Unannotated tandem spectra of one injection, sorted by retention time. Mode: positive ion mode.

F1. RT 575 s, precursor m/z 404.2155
**high [33-100%]** 387.2510, 386.0547, 369.2362, 344.0764
**mid [8-33%]** 341.2548, 395.8049, 221.0943, 359.9646, 362.9601, 239.1243, 223.0371, 347.1215, 345.2962, 359.3478, 327.0920, 387.8707, 185.0674, 236.1819
**low [0-8%]** 151.0080, 358.1514, 348.2531, 215.9984, 312.0201, 204.8750, 268.2600, 370.2096, 320.1796, 319.0835, 372.8586, 234.9196, 355.7464, 372.0023, 333.2328, 310.1126, 288.9970, 286.1997

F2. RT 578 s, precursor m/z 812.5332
**high [33-100%]** 207.9335, 605.5189, 725.5756, 627.6220, 714.6678
**low [0-8%]** 645.7286, 795.6403, 727.2367, 454.3893, 803.8995

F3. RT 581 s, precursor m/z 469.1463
**high [33-100%]** 451.3367, 450.3611
**mid [8-33%]** 408.8279, 452.2313, 424.9951, 184.0056, 427.4451, 406.9491, 278.3140, 384.2318, 169.0151
**low [0-8%]** 352.0425, 397.2278, 432.4776, 356.0685, 243.2018, 411.3638, 328.8604, 348.1893, 113.0953, 345.3035, 315.1963, 266.1465

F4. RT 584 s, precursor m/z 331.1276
**high [33-100%]** 275.1118, 313.1971, 175.0684, 252.9964
**mid [8-33%]** 255.0060, 231.0581, 203.1287, 273.3162, 101.0832, 227.1699, 304.0663, 271.2695
**low [0-8%]** 210.2698, 314.2645, 237.2708, 176.9695, 287.0980, 249.2782, 295.1605, 285.1702, 301.2582, 245.9988, 183.1808, 212.9445, 188.1672, 235.2437

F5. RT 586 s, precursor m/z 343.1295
**high [33-100%]** 223.0232, 105.0289
**mid [8-33%]** 221.0430

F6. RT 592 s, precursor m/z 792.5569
**high [33-100%]** 607.5833
**mid [8-33%]** 705.5853, 606.6042, 775.5507, 605.4956
**low [0-8%]** 695.0432, 732.6643, 608.7336, 386.9532, 591.9789, 612.5555

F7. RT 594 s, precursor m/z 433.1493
**high [33-100%]** 320.9048, 322.9510, 377.0948
**mid [8-33%]** 388.2463, 318.9225, 279.1775, 210.9243
**low [0-8%]** 208.9333

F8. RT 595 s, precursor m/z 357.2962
**high [33-100%]** 245.1368, 339.1209, 115.0279
**mid [8-33%]** 341.0238, 132.9683, 227.1295, 113.1496, 340.2774
**low [0-8%]** 237.1373, 235.1475

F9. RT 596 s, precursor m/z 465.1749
**high [33-100%]** 433.1122, 387.1670
**mid [8-33%]** 409.0747
**low [0-8%]** 447.2898

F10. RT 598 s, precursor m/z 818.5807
**high [33-100%]** 633.6152
**mid [8-33%]** 731.6288, 800.6188
**low [0-8%]** 632.8334, 788.8785

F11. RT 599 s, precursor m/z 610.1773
**high [33-100%]** 355.0657
**mid [8-33%]** 221.0814, 285.0066, 299.0579, 149.0430, 281.0473, 400.9789, 239.0918, 415.0329
**low [0-8%]** 418.9912, 266.9954, 128.1056

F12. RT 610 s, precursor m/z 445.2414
**high [33-100%]** 429.0941, 427.2520
**mid [8-33%]** 429.8784, 384.1524, 295.8414
**low [0-8%]** 309.0810, 389.1459, 381.3904, 195.1728, 371.9662, 139.0376, 436.8028, 348.1389, 341.0003, 347.3729

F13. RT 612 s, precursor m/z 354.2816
**high [33-100%]** 103.0385, 175.0123, 337.2096
**low [0-8%]** 336.4068

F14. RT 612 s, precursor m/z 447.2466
**high [33-100%]** 391.1031, 407.7841
**mid [8-33%]** 358.8945, 353.1837, 417.7807, 356.8937, 318.8522, 179.0327
**low [0-8%]** 335.0456, 149.0220, 123.1328, 385.9781, 328.8093, 411.8443, 164.8669, 368.8792, 329.9781

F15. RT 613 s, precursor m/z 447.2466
**high [33-100%]** 391.0736, 289.1023, 141.1019, 430.9474, 307.2056
**mid [8-33%]** 387.1148, 429.1911, 389.1637, 353.1274, 148.9442, 361.9564, 404.1944
**low [0-8%]** 343.0225, 420.9315, 438.4365, 384.0213, 324.0055, 327.3354, 332.9588, 388.4206, 373.2090, 267.1967

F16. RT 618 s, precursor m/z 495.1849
**high [33-100%]** 439.1226, 369.1781, 495.1839, 313.1161
**mid [8-33%]** 181.0238, 283.1059, 127.0140, 195.0392, 179.0445
**low [0-8%]** 209.0546, 383.0610, 227.0436, 257.0530

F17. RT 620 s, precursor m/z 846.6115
**high [33-100%]** 661.6813
**mid [8-33%]** 562.2587, 828.4337, 660.8696
**low [0-8%]** 759.5043, 564.3281, 802.6757

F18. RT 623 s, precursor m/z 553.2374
**high [33-100%]** 535.3688, 495.3018, 536.1677
**mid [8-33%]** 511.4113, 466.0074, 184.0407, 468.9350, 336.0512, 455.2535, 437.4577, 527.2078, 371.1301, 492.8556, 501.1910, 270.2117, 306.9170, 451.5127, 537.0278, 490.1001, 493.5973, 522.9324, 238.1761, 407.8819, 517.4891, 518.5110, 508.8855, 435.4179, 299.0966, 473.2634
**low [0-8%]** 544.2911, 139.9969, 338.7621, 325.1277, 167.0686, 433.1645, 406.1035

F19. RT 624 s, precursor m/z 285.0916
**high [33-100%]** 267.1193, 239.1487
**mid [8-33%]** 243.1672, 249.2420, 225.2444, 223.0120, 269.1372, 229.0142, 253.1691, 135.1092, 197.1137
**low [0-8%]** 215.2117, 141.1054, 151.1162, 241.1404, 258.8654, 174.8990, 244.0655, 235.1387, 139.0299, 187.2425, 211.0805, 223.8750

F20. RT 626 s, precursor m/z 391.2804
**high [33-100%]** 279.0717, 148.9388
**mid [8-33%]** 113.0508, 260.9850, 166.9746
**low [0-8%]** 71.0765, 373.2329

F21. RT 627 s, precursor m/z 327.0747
**high [33-100%]** 105.0348, 250.9765, 309.1375
**mid [8-33%]** 205.0883, 249.0456, 207.1171, 174.9258, 310.0353, 223.0617, 299.1821
**low [0-8%]** 253.1991, 220.9274, 271.1591, 281.1828, 267.0506, 231.1887

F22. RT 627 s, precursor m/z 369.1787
**high [33-100%]** 313.1163, 327.0743
**mid [8-33%]** 257.0543
**low [0-8%]** 175.0133, 369.1761, 149.0431

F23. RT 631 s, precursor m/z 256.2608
**high [33-100%]** 238.1544, 239.1785, 220.2169
**mid [8-33%]** 159.1567
**low [0-8%]** 175.0891, 196.0606, 178.1105, 154.1207, 229.1922, 198.1352, 168.2204, 122.1311

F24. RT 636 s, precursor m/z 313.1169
**high [33-100%]** 257.0630
**mid [8-33%]** 295.2321, 83.0490, 175.0436, 205.0963, 193.1837, 253.2057
**low [0-8%]** 267.2384, 271.1381, 283.2287, 227.1051, 239.1057

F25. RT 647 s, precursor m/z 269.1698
**high [33-100%]** 229.9208
**mid [8-33%]** 239.9161, 269.1676, 211.9101
**low [0-8%]** 251.1977, 179.0333, 227.9225, 181.0310, 138.9912, 95.0846

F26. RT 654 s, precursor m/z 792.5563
**high [33-100%]** 607.6804
**mid [8-33%]** 605.6260, 775.5667, 705.5225
**low [0-8%]** 774.6217, 606.8132, 723.2186, 690.6403, 748.6311, 707.9771

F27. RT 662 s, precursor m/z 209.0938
**high [33-100%]** 191.2186
**mid [8-33%]** 149.0699, 131.0432, 163.1515, 153.1311, 181.0573, 167.0431, 99.1112, 139.0819, 133.0921, 135.0818

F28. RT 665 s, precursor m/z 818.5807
**high [33-100%]** 801.3345, 633.5790
**mid [8-33%]** 729.3568
**low [0-8%]** 731.6528, 401.2330

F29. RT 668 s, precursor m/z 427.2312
**high [33-100%]** 269.1431
**mid [8-33%]** 287.2789, 129.0227, 409.1801

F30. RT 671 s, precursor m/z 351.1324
**high [33-100%]** 333.2590, 305.1736
**mid [8-33%]** 249.1660, 307.1202, 315.2625, 334.3853, 287.2939, 322.3007, 187.1996, 249.9516, 277.2300, 292.8768, 259.1795, 265.9836, 295.1793
**low [0-8%]** 266.9864, 257.1721, 179.0938, 217.0647, 228.0954, 255.2844, 264.0712, 203.1041, 297.0973, 308.2862, 341.9599

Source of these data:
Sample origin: Homo sapiens
MS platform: LTQ Orbitrap Velos
Material: cultured lung cells, lipid extract
Extract: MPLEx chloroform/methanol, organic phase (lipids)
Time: 12 h
Method: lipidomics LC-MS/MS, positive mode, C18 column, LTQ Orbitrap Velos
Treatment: pandemic H1N1 influenza virus (Cal04)
Strain: Calu-3
Title: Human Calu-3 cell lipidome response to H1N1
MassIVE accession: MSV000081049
